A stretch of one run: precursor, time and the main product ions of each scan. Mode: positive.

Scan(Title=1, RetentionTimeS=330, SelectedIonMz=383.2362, Mz=np.array([85.102, 149.069, 177.110, 177.161, 217.982, 227.126, 339.057, 365.226, 381.229, 383.241]), y=np.array([262, 297, 290, 278, 250, 258, 242, 591, 999, 507]))

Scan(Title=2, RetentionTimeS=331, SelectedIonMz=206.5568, Mz=np.array([105.032, 125.987, 160.990, 161.999, 179.004, 187.112, 195.047, 196.057, 202.055, 204.055]), y=np.array([552, 140, 275, 218, 221, 150, 999, 145, 145, 430]))

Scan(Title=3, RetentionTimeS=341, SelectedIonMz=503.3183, Mz=np.array([89.062, 101.059, 107.089, 307.844, 356.165, 378.193, 422.211, 500.781, 501.304, 503.319]), y=np.array([69, 64, 66, 71, 77, 64, 64, 68, 100, 999]))

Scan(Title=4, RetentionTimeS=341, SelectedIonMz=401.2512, Mz=np.array([97.066, 113.132, 203.035, 253.073, 261.709, 360.182, 363.216, 380.659, 390.236, 401.255]), y=np.array([101, 92, 88, 88, 120, 93, 88, 101, 93, 999]))

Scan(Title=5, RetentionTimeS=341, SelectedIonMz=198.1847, Mz=np.array([95.086, 111.121, 120.042, 139.010, 156.139, 168.080, 174.995, 178.068, 196.169, 198.185]), y=np.array([128, 156, 128, 141, 204, 126, 117, 139, 113, 999]))

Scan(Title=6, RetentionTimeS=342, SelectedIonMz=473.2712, Mz=np.array([313.206, 331.216, 351.133, 369.142, 387.153, 393.166, 405.156, 411.172, 428.183, 473.272]), y=np.array([145, 123, 289, 457, 148, 230, 341, 294, 189, 999]))

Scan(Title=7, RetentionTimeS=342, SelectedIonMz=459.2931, Mz=np.array([203.146, 247.137, 326.312, 333.237, 393.155, 399.181, 413.205, 417.272, 457.218, 459.292]), y=np.array([140, 140, 205, 122, 209, 347, 164, 140, 402, 999]))

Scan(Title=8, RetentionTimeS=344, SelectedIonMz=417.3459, Mz=np.array([93.067, 249.196, 296.285, 315.146, 339.170, 341.264, 395.198, 397.195, 415.264, 417.345]), y=np.array([87, 90, 93, 99, 100, 132, 116, 91, 484, 999]))

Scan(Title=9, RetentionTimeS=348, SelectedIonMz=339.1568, Mz=np.array([100.041, 142.938, 142.959, 205.119, 209.161, 240.919, 245.073, 274.130, 337.239, 339.158]), y=np.array([68, 97, 57, 58, 64, 61, 58, 55, 83, 999]))

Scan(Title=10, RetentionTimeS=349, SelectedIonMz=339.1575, Mz=np.array([106.098, 142.937, 193.120, 203.018, 208.212, 211.105, 211.235, 251.076, 322.266, 339.157]), y=np.array([65, 272, 81, 84, 66, 64, 105, 65, 71, 999]))

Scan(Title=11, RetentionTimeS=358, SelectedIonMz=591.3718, Mz=np.array([133.088, 399.270, 496.400, 504.917, 533.364, 534.366, 589.294, 589.360, 589.415, 591.371]), y=np.array([17, 12, 22, 14, 150, 66, 25, 27, 19, 999]))

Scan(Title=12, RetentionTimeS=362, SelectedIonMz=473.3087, Mz=np.array([145.104, 285.161, 367.174, 392.128, 409.209, 415.301, 428.169, 435.318, 467.775, 473.311]), y=np.array([55, 87, 53, 58, 60, 70, 56, 60, 60, 999]))

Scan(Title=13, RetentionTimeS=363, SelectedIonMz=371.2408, Mz=np.array([106.047, 135.024, 268.268, 287.205, 293.254, 328.199, 333.139, 353.270, 369.305, 371.240]), y=np.array([53, 43, 59, 45, 51, 61, 62, 76, 45, 999]))

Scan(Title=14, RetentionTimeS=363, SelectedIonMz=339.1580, Mz=np.array([95.049, 96.086, 142.940, 186.219, 216.134, 238.217, 251.195, 272.103, 296.296, 339.160]), y=np.array([68, 56, 254, 55, 59, 61, 56, 56, 107, 999]))

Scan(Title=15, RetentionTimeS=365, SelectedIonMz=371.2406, Mz=np.array([89.059, 145.099, 183.136, 195.183, 245.073, 268.259, 342.149, 346.210, 353.273, 371.239]), y=np.array([125, 139, 127, 125, 129, 212, 159, 125, 151, 999]))

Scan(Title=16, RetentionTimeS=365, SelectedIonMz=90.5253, Mz=np.array([79.017, 88.000, 88.022]), y=np.array([999, 461, 726]))

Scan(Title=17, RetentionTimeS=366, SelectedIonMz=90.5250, Mz=np.array([79.018, 79.518, 88.021, 88.334, 88.407, 88.463, 90.527]), y=np.array([201, 265, 999, 53, 45, 49, 272]))

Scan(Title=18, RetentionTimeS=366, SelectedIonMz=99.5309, Mz=np.array([88.030, 90.525, 91.449, 97.008, 97.533]), y=np.array([732, 999, 448, 517, 517]))

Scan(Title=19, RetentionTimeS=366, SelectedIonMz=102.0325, Mz=np.array([79.016, 84.010, 84.955, 88.021, 97.027, 99.930, 100.031]), y=np.array([999, 338, 297, 466, 412, 223, 371]))

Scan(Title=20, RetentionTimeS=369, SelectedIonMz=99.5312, Mz=np.array([80.939, 81.009, 83.997, 88.005, 89.003, 97.025]), y=np.array([695, 203, 348, 927, 999, 869]))

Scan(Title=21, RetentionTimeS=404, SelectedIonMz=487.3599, Mz=np.array([144.074, 155.102, 166.089, 188.107, 254.147, 315.277, 377.203, 430.322, 467.251, 487.362]), y=np.array([40, 26, 27, 31, 27, 26, 29, 26, 30, 999]))

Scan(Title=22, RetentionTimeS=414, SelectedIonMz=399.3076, Mz=np.array([133.088, 144.078, 297.298, 311.291, 315.153, 339.265, 354.338, 381.305, 397.284, 399.309]), y=np.array([24, 19, 23, 101, 20, 26, 28, 20, 24, 999]))

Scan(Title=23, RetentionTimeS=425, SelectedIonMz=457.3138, Mz=np.array([123.116, 146.095, 269.222, 352.356, 352.415, 353.196, 353.362, 455.297, 455.433, 457.313]), y=np.array([40, 44, 40, 117, 42, 43, 62, 60, 58, 999]))

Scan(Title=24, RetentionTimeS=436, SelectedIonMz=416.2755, Mz=np.array([111.956, 175.119, 177.107, 215.135, 219.132, 238.138, 399.328, 413.762, 414.338, 416.274]), y=np.array([44, 42, 45, 45, 46, 46, 44, 44, 90, 999]))

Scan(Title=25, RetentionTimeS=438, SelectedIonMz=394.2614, Mz=np.array([123.114, 136.074, 163.109, 195.061, 251.155, 324.198, 331.140, 392.279, 392.368, 394.262]), y=np.array([106, 122, 114, 116, 137, 120, 102, 118, 118, 999]))

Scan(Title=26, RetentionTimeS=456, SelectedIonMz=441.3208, Mz=np.array([95.083, 101.059, 111.046, 115.039, 129.053, 185.086, 215.199, 313.275, 337.154, 441.321]), y=np.array([143, 83, 68, 50, 56, 55, 45, 60, 47, 999]))

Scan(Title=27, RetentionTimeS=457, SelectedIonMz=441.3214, Mz=np.array([95.082, 149.125, 167.101, 185.083, 311.250, 365.281, 439.281, 439.313, 439.810, 441.318]), y=np.array([415, 284, 275, 267, 395, 263, 337, 333, 284, 999]))

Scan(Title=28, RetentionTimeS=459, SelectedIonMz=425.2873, Mz=np.array([199.115, 281.283, 324.319, 332.216, 369.309, 383.229, 385.242, 423.286, 423.779, 425.286]), y=np.array([76, 69, 99, 68, 85, 66, 65, 338, 157, 999]))

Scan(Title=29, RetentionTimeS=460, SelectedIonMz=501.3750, Mz=np.array([90.976, 283.266, 364.256, 395.328, 419.327, 423.299, 454.354, 499.268, 499.356, 501.376]), y=np.array([30, 25, 28, 25, 26, 28, 27, 544, 92, 999]))

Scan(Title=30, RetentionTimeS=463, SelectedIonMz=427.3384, Mz=np.array([171.157, 189.079, 214.010, 217.121, 262.224, 313.268, 319.229, 393.762, 425.287, 427.338]), y=np.array([49, 46, 53, 62, 50, 62, 49, 51, 209, 999]))

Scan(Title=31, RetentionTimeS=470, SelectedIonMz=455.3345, Mz=np.array([143.118, 151.095, 153.096, 169.088, 231.050, 287.134, 375.341, 408.328, 453.321, 455.335]), y=np.array([32, 35, 27, 26, 29, 27, 46, 28, 123, 999]))

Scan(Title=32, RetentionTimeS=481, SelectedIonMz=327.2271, Mz=np.array([122.102, 135.117, 150.135, 225.183, 239.231, 248.255, 266.262, 284.293, 285.302, 327.228]), y=np.array([64, 105, 68, 70, 68, 72, 124, 107, 101, 999]))

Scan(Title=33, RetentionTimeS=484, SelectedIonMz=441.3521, Mz=np.array([80.946, 143.066, 154.859, 165.164, 186.081, 288.742, 367.190, 379.278, 423.375, 439.344]), y=np.array([698, 746, 638, 662, 734, 662, 795, 975, 999, 843]))

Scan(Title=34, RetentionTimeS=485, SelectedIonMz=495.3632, Mz=np.array([226.948, 265.143, 379.258, 381.278, 382.277, 493.203, 493.308, 493.348, 493.808, 495.364]), y=np.array([57, 73, 72, 174, 58, 41, 82, 69, 63, 999]))

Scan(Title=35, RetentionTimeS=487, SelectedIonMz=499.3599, Mz=np.array([381.273, 382.283, 423.290, 439.329, 495.843, 496.332, 496.363, 496.839, 497.359, 499.361]), y=np.array([156, 55, 45, 40, 65, 104, 68, 96, 196, 999]))

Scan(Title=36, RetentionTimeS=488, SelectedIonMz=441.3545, Mz=np.array([107.084, 129.057, 135.078, 201.126, 211.201, 293.165, 295.305, 385.229, 396.381, 441.353]), y=np.array([75, 73, 78, 70, 78, 69, 79, 109, 69, 999]))

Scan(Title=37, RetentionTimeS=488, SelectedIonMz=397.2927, Mz=np.array([93.074, 97.103, 105.067, 141.095, 163.155, 274.268, 310.304, 328.224, 361.257, 397.293]), y=np.array([67, 73, 76, 84, 69, 65, 66, 99, 66, 999]))

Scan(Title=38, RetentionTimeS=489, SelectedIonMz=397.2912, Mz=np.array([131.087, 158.967, 231.174, 257.221, 285.249, 327.223, 341.240, 395.289, 395.360, 397.295]), y=np.array([77, 85, 99, 74, 81, 101, 79, 190, 85, 999]))

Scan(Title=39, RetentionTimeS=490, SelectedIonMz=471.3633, Mz=np.array([101.099, 153.125, 200.164, 202.103, 329.175, 405.362, 451.356, 469.227, 469.348, 471.361]), y=np.array([112, 97, 114, 91, 94, 99, 109, 103, 772, 999]))

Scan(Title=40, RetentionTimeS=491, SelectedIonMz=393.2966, Mz=np.array([113.130, 136.111, 149.021, 167.050, 173.126, 296.120, 327.222, 354.237, 391.318, 393.296]), y=np.array([185, 182, 280, 174, 203, 178, 178, 211, 185, 999]))

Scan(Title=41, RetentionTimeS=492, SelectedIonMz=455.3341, Mz=np.array([81.068, 200.001, 205.096, 219.209, 300.285, 385.239, 386.253, 416.293, 453.349, 455.337]), y=np.array([43, 58, 59, 47, 44, 44, 44, 46, 65, 999]))

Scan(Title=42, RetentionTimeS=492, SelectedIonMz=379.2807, Mz=np.array([106.944, 146.934, 211.050, 259.191, 309.291, 313.135, 317.316, 336.252, 377.303, 379.280]), y=np.array([94, 107, 135, 84, 71, 87, 91, 116, 121, 999]))

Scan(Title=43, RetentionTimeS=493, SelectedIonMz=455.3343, Mz=np.array([189.125, 204.188, 343.738, 365.259, 386.237, 406.805, 434.269, 453.328, 453.781, 455.339]), y=np.array([120, 155, 148, 132, 185, 127, 116, 509, 123, 999]))

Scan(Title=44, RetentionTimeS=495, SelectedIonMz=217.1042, Mz=np.array([80.949, 82.940, 176.097, 215.207, 217.103]), y=np.array([121, 66, 86, 33, 999]))

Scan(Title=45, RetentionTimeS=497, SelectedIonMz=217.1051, Mz=np.array([80.950, 82.942, 217.106]), y=np.array([108, 106, 999]))

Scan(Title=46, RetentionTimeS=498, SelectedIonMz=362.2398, Mz=np.array([90.984, 149.024, 150.023, 158.963, 226.956, 227.963, 251.041, 251.126, 318.245, 362.241]), y=np.array([50, 88, 48, 81, 114, 47, 54, 49, 62, 999]))

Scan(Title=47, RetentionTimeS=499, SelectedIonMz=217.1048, Mz=np.array([80.944, 217.105]), y=np.array([159, 999]))

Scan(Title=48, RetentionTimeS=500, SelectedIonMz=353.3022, Mz=np.array([113.079, 153.037, 175.143, 217.087, 283.250, 285.273, 311.132, 351.094, 351.333, 353.302]), y=np.array([85, 108, 87, 133, 102, 106, 110, 95, 98, 999]))

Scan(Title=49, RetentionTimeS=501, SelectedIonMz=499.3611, Mz=np.array([158.966, 189.019, 227.132, 230.933, 423.289, 439.327, 460.320, 496.843, 497.338, 499.364]), y=np.array([142, 88, 92, 87, 93, 87, 106, 160, 161, 999]))

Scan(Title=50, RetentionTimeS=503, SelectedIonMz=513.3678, Mz=np.array([173.155, 185.135, 214.170, 231.251, 272.189, 297.217, 339.217, 427.305, 497.399, 511.346]), y=np.array([999, 609, 417, 472, 373, 406, 428, 472, 395, 774]))

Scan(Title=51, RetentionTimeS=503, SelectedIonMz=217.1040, Mz=np.array([80.950, 81.016, 90.974, 217.105]), y=np.array([162, 80, 261, 999]))

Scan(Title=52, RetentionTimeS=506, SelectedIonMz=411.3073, Mz=np.array([97.066, 115.090, 140.116, 150.127, 210.184, 303.311, 348.324, 360.256, 375.331, 411.310]), y=np.array([59, 57, 83, 60, 60, 60, 65, 60, 61, 999]))

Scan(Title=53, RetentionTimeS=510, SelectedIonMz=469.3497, Mz=np.array([95.082, 141.057, 189.093, 244.148, 323.324, 341.343, 421.350, 465.428, 467.375, 469.353]), y=np.array([37, 30, 35, 38, 40, 34, 35, 33, 47, 999]))

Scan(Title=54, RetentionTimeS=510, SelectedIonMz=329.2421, Mz=np.array([85.069, 95.084, 123.118, 143.102, 233.091, 261.123, 289.152, 289.176, 304.289, 329.242]), y=np.array([210, 176, 139, 142, 150, 218, 242, 174, 166, 999]))

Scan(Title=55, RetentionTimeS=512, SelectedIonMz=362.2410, Mz=np.array([90.978, 141.161, 158.965, 208.097, 225.067, 226.951, 227.957, 294.933, 301.145, 362.242]), y=np.array([63, 75, 96, 45, 54, 187, 66, 41, 49, 999]))

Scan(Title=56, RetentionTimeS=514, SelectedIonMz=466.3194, Mz=np.array([214.178, 232.122, 261.101, 292.232, 329.238, 385.195, 419.323, 424.363, 463.344, 466.318]), y=np.array([15, 20, 17, 15, 15, 15, 18, 17, 32, 999]))

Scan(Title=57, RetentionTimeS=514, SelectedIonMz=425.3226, Mz=np.array([109.120, 149.130, 169.168, 184.880, 203.171, 283.242, 324.323, 423.196, 423.325, 425.322]), y=np.array([58, 50, 57, 60, 52, 50, 53, 56, 114, 999]))

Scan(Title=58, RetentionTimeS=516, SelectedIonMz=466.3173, Mz=np.array([135.043, 265.976, 329.690, 393.296, 427.354, 446.364, 463.298, 463.357, 464.353, 466.317]), y=np.array([24, 26, 25, 27, 25, 24, 27, 32, 34, 999]))

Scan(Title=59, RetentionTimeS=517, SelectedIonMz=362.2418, Mz=np.array([87.041, 158.964, 216.175, 226.951, 228.959, 327.237, 340.998, 360.327, 360.353, 362.243]), y=np.array([45, 137, 56, 362, 55, 66, 51, 60, 48, 999]))

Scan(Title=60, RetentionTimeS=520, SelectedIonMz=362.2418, Mz=np.array([90.977, 90.995, 158.961, 221.158, 226.950, 227.948, 275.188, 294.943, 320.290, 362.243]), y=np.array([149, 79, 116, 60, 300, 64, 73, 79, 64, 999]))

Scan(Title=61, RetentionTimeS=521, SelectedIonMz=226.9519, Mz=np.array([90.976, 140.993, 143.957, 158.965, 161.971, 181.977, 184.101, 186.124, 215.053, 226.950]), y=np.array([999, 240, 176, 741, 234, 149, 305, 159, 190, 345]))

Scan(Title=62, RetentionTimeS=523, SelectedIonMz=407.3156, Mz=np.array([191.178, 258.164, 272.232, 333.331, 337.117, 360.319, 360.830, 361.310, 405.326, 407.315]), y=np.array([146, 180, 200, 166, 166, 278, 155, 146, 146, 999]))

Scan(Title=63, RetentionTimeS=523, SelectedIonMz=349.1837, Mz=np.array([108.077, 144.993, 214.120, 251.233, 279.071, 290.144, 307.048, 317.206, 322.323, 349.183]), y=np.array([77, 77, 51, 67, 91, 62, 90, 87, 67, 999]))

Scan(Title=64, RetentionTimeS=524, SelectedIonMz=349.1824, Mz=np.array([238.213, 254.246, 289.283, 295.826, 304.241, 304.272, 307.111, 307.272, 347.190, 349.186]), y=np.array([56, 66, 50, 51, 51, 61, 66, 56, 57, 999]))

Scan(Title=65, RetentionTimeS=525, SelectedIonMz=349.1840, Mz=np.array([95.086, 114.125, 135.115, 139.118, 247.250, 281.130, 307.268, 314.197, 333.161, 349.183]), y=np.array([92, 60, 72, 63, 56, 60, 64, 52, 60, 999]))

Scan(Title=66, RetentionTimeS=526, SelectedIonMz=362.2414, Mz=np.array([90.978, 158.962, 189.241, 226.953, 227.225, 227.955, 230.063, 346.152, 360.325, 362.241]), y=np.array([135, 125, 49, 219, 57, 45, 59, 42, 60, 999]))

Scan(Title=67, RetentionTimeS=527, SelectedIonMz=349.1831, Mz=np.array([97.099, 149.138, 240.225, 241.769, 281.935, 347.152, 347.193, 347.234, 347.260, 349.182]), y=np.array([47, 54, 42, 59, 48, 58, 39, 45, 33, 999]))

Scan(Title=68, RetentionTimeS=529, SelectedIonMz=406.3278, Mz=np.array([149.026, 255.211, 275.162, 340.311, 358.313, 360.324, 361.235, 366.287, 404.181, 406.330]), y=np.array([86, 84, 103, 95, 87, 176, 87, 90, 113, 999]))

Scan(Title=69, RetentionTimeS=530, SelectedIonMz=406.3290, Mz=np.array([113.130, 149.028, 240.218, 268.961, 321.309, 360.317, 361.336, 367.152, 374.290, 406.329]), y=np.array([149, 84, 136, 102, 109, 329, 149, 171, 124, 999]))

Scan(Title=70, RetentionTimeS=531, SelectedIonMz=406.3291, Mz=np.array([119.998, 142.935, 149.021, 163.152, 193.087, 200.950, 360.318, 361.312, 367.159, 406.329]), y=np.array([166, 173, 202, 183, 186, 205, 343, 205, 150, 999]))

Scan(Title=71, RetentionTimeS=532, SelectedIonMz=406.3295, Mz=np.array([132.988, 150.106, 189.134, 227.990, 360.325, 361.321, 361.375, 404.225, 404.312, 406.330]), y=np.array([92, 100, 184, 186, 351, 142, 89, 89, 120, 999]))

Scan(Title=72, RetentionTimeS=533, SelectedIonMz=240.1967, Mz=np.array([90.974, 111.123, 125.096, 140.113, 157.973, 158.963, 216.044, 240.195]), y=np.array([141, 141, 153, 144, 38, 162, 79, 999]))

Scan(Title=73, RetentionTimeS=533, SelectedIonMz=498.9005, Mz=np.array([99.082, 123.044, 158.964, 211.198, 226.953, 362.926, 429.303, 430.301, 457.320, 497.374]), y=np.array([154, 135, 363, 130, 484, 313, 206, 240, 192, 999]))

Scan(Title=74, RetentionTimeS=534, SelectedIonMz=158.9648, Mz=np.array([90.976, 91.979]), y=np.array([999, 122]))

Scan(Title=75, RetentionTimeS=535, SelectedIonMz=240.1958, Mz=np.array([90.975, 98.061, 99.084, 102.096, 126.127, 158.960, 181.164, 222.180, 240.197]), y=np.array([144, 153, 127, 147, 93, 116, 159, 102, 999]))

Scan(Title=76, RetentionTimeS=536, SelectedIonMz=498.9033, Mz=np.array([90.979, 158.962, 185.110, 226.951, 254.192, 414.279, 429.300, 430.913, 496.830, 497.384]), y=np.array([209, 409, 162, 999, 162, 159, 267, 165, 179, 905]))

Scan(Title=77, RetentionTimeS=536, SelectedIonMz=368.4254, Mz=np.array([135.036, 149.040, 171.139, 177.063, 184.891, 252.861, 268.260, 284.289, 329.260, 368.425]), y=np.array([94, 65, 53, 87, 75, 60, 86, 63, 74, 999]))

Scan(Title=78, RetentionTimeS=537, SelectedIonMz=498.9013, Mz=np.array([90.974, 200.055, 226.953, 265.967, 269.200, 295.936, 314.246, 362.924, 430.916, 497.392]), y=np.array([269, 235, 639, 239, 261, 360, 235, 482, 343, 999]))

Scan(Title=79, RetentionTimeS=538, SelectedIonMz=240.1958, Mz=np.array([99.958, 137.133, 181.156, 218.047, 225.817, 240.198]), y=np.array([14, 95, 145, 149, 61, 999]))

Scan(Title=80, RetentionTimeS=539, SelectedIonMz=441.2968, Mz=np.array([119.080, 150.133, 226.970, 268.847, 271.316, 309.060, 315.150, 379.367, 438.777, 441.299]), y=np.array([99, 136, 112, 88, 105, 90, 92, 90, 97, 999]))

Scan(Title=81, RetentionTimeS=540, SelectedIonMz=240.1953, Mz=np.array([90.978, 107.093, 123.114, 125.095, 181.157, 184.129, 185.137, 222.186, 226.041, 240.194]), y=np.array([170, 278, 123, 393, 188, 198, 213, 206, 141, 999]))

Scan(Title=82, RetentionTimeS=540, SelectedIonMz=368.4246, Mz=np.array([243.183, 287.185, 299.076, 301.238, 324.335, 327.187, 350.330, 352.363, 366.390, 368.426]), y=np.array([58, 49, 54, 68, 61, 47, 46, 68, 53, 999]))

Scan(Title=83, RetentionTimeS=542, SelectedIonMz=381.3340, Mz=np.array([101.059, 107.962, 255.167, 315.903, 323.307, 338.342, 348.292, 379.255, 379.297, 381.335]), y=np.array([49, 61, 48, 49, 53, 85, 54, 51, 59, 999]))

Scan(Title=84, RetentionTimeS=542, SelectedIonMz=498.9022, Mz=np.array([147.060, 158.088, 158.962, 159.963, 226.951, 362.924, 441.328, 443.313, 497.247, 497.379]), y=np.array([140, 124, 325, 148, 999, 188, 124, 222, 126, 146]))

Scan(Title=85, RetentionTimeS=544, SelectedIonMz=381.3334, Mz=np.array([116.139, 128.108, 129.050, 137.130, 147.062, 155.179, 311.213, 331.272, 379.345, 381.334]), y=np.array([120, 122, 122, 136, 109, 109, 124, 103, 101, 999]))

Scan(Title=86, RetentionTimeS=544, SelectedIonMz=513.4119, Mz=np.array([142.938, 171.142, 242.918, 442.307, 443.313, 444.316, 480.339, 511.307, 511.402, 513.412]), y=np.array([152, 72, 75, 93, 528, 203, 82, 91, 258, 999]))

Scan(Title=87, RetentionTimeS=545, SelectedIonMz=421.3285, Mz=np.array([80.944, 127.146, 149.023, 216.924, 226.953, 353.201, 354.901, 376.316, 396.703, 421.330]), y=np.array([68, 120, 119, 225, 120, 70, 89, 77, 68, 999]))

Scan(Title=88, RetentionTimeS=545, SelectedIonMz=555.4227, Mz=np.array([142.947, 150.131, 226.957, 313.309, 444.335, 512.281, 553.403, 553.440, 553.889, 555.426]), y=np.array([61, 53, 61, 50, 62, 71, 77, 53, 94, 999]))

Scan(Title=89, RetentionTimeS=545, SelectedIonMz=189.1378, Mz=np.array([148.933, 149.126, 189.138]), y=np.array([207, 72, 999]))

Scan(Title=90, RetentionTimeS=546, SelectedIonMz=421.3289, Mz=np.array([127.153, 128.153, 148.934, 149.032, 158.967, 216.920, 217.078, 226.951, 419.280, 421.334]), y=np.array([283, 288, 218, 488, 344, 460, 237, 232, 293, 999]))

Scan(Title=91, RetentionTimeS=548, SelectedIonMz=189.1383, Mz=np.array([147.081, 147.947, 149.119, 149.928, 174.112, 189.138]), y=np.array([125, 145, 153, 134, 103, 999]))

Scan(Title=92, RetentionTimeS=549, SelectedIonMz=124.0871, Mz=np.array([105.953, 105.973, 124.088]), y=np.array([250, 111, 999]))

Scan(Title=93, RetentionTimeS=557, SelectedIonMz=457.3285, Mz=np.array([158.958, 184.886, 189.020, 226.946, 395.336, 413.255, 415.268, 454.970, 455.318, 457.328]), y=np.array([35, 34, 41, 37, 35, 37, 47, 35, 363, 999]))

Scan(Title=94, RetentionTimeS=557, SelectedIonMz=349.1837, Mz=np.array([97.101, 149.140, 165.147, 169.194, 240.228, 252.773, 305.266, 307.265, 347.153, 349.185]), y=np.array([44, 59, 48, 44, 48, 43, 61, 46, 42, 999]))

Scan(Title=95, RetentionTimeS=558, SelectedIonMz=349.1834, Mz=np.array([118.969, 123.116, 151.149, 175.108, 213.210, 266.249, 321.313, 321.338, 347.226, 349.183]), y=np.array([58, 38, 32, 40, 42, 41, 44, 41, 42, 999]))

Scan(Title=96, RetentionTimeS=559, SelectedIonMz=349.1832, Mz=np.array([129.989, 137.093, 152.110, 259.124, 305.165, 306.285, 307.258, 321.325, 347.201, 349.185]), y=np.array([36, 37, 37, 51, 33, 44, 33, 40, 57, 999]))

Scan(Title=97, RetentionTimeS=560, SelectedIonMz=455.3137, Mz=np.array([165.165, 201.126, 216.931, 330.171, 353.298, 377.428, 414.282, 417.310, 453.351, 455.314]), y=np.array([92, 152, 96, 112, 89, 113, 89, 87, 158, 999]))

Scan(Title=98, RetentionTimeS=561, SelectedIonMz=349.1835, Mz=np.array([97.105, 152.147, 164.159, 238.221, 304.248, 321.310, 346.219, 347.049, 347.185, 349.186]), y=np.array([62, 38, 38, 54, 45, 34, 40, 56, 28, 999]))

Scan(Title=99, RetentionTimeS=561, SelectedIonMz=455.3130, Mz=np.array([82.942, 158.965, 189.137, 265.961, 281.204, 388.960, 452.418, 453.354, 453.795, 455.314]), y=np.array([194, 103, 100, 120, 124, 100, 115, 351, 127, 999]))

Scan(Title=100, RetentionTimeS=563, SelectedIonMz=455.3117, Mz=np.array([171.123, 184.888, 184.980, 301.135, 327.256, 329.176, 413.263, 435.349, 453.265, 453.320]), y=np.array([685, 999, 643, 561, 520, 739, 643, 602, 849, 671]))

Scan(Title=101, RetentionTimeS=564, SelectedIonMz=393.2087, Mz=np.array([226.950, 322.305, 325.202, 328.235, 348.243, 362.347, 391.205, 391.313, 391.443, 393.210]), y=np.array([222, 85, 94, 103, 83, 119, 218, 110, 63, 999]))

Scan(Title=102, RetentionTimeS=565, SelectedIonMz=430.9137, Mz=np.array([90.977, 158.962, 226.949, 227.959, 228.956, 294.944, 302.891, 362.924, 393.090, 429.314]), y=np.array([104, 447, 999, 109, 91, 173, 92, 107, 85, 89]))

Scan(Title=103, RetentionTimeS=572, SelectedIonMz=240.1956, Mz=np.array([123.112, 139.116, 142.125, 158.967, 163.153, 170.187, 181.160, 219.103, 224.107, 240.195]), y=np.array([116, 87, 96, 106, 77, 83, 125, 112, 102, 999]))

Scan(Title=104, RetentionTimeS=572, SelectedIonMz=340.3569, Mz=np.array([80.944, 135.001, 172.158, 203.067, 241.235, 273.178, 322.321, 323.153, 338.354, 340.358]), y=np.array([194, 201, 150, 194, 212, 146, 201, 209, 406, 999]))

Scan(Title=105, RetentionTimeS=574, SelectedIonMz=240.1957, Mz=np.array([89.052, 94.952, 123.119, 125.094, 152.105, 181.159, 200.131, 204.095, 222.174, 240.197]), y=np.array([80, 21, 112, 146, 83, 149, 78, 36, 80, 999]))

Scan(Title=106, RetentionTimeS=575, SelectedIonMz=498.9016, Mz=np.array([90.979, 158.964, 226.951, 294.951, 314.201, 362.926, 363.940, 431.057, 497.269, 497.324]), y=np.array([132, 326, 999, 195, 112, 341, 105, 95, 105, 118]))

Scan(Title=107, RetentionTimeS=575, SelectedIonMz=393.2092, Mz=np.array([158.968, 167.024, 216.920, 219.179, 226.958, 255.940, 322.878, 364.199, 391.164, 393.209]), y=np.array([233, 93, 78, 111, 62, 116, 78, 64, 74, 999]))

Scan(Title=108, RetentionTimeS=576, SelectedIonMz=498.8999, Mz=np.array([90.976, 158.963, 158.995, 226.952, 270.242, 294.935, 362.931, 453.972, 496.830, 497.391]), y=np.array([165, 275, 116, 999, 112, 122, 332, 163, 131, 165]))

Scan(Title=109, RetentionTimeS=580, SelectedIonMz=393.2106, Mz=np.array([112.061, 129.989, 158.965, 227.156, 269.248, 348.180, 393.212]), y=np.array([176, 216, 216, 50, 117, 170, 999]))

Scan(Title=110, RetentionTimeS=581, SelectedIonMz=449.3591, Mz=np.array([85.100, 149.021, 216.916, 226.951, 244.927, 256.982, 265.963, 356.300, 381.301, 382.291]), y=np.array([999, 480, 480, 854, 374, 366, 404, 412, 465, 389]))

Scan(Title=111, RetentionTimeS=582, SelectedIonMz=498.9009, Mz=np.array([90.977, 158.964, 226.952, 228.993, 294.943, 362.926, 430.928, 444.382, 464.255, 473.992]), y=np.array([430, 621, 999, 135, 266, 236, 152, 131, 147, 156]))

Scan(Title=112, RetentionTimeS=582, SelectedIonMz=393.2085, Mz=np.array([226.944, 238.221, 241.040, 333.307, 340.041, 364.200, 391.197, 393.209]), y=np.array([75, 93, 72, 109, 20, 68, 64, 999]))

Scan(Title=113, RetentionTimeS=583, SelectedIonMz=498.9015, Mz=np.array([90.978, 91.980, 158.963, 226.952, 227.959, 294.946, 362.929, 364.948, 430.919, 496.325]), y=np.array([206, 136, 521, 999, 133, 177, 514, 124, 228, 136]))

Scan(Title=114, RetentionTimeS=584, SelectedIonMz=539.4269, Mz=np.array([200.950, 226.952, 329.163, 358.234, 404.913, 443.325, 448.907, 469.337, 518.256, 539.429]), y=np.array([72, 148, 54, 53, 58, 58, 53, 115, 53, 999]))

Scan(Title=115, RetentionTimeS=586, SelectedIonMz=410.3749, Mz=np.array([109.098, 121.098, 135.115, 338.337, 348.324, 349.343, 358.294, 358.321, 376.321, 410.374]), y=np.array([143, 160, 162, 250, 187, 190, 141, 155, 618, 999]))

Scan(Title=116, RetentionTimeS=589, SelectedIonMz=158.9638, Mz=np.array([81.979, 90.882, 90.977, 108.981, 133.958, 158.964]), y=np.array([50, 41, 999, 45, 49, 120]))

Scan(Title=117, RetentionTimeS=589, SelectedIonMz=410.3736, Mz=np.array([153.091, 225.210, 289.077, 331.302, 338.336, 350.342, 371.165, 376.320, 377.327, 410.371]), y=np.array([102, 110, 112, 117, 253, 112, 98, 95, 142, 999]))

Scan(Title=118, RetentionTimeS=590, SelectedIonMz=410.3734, Mz=np.array([95.092, 216.919, 217.192, 284.061, 285.253, 303.301, 350.345, 376.323, 393.350, 410.373]), y=np.array([166, 308, 187, 177, 182, 154, 290, 545, 340, 999]))

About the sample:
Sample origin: Homo sapiens
Acquired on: maXis
Time: 4 months after first collection (Time2)
Material: hand skin swab
Method: maXis Impact, ESI positive
Extract: ethanol-water (1:1)
Project: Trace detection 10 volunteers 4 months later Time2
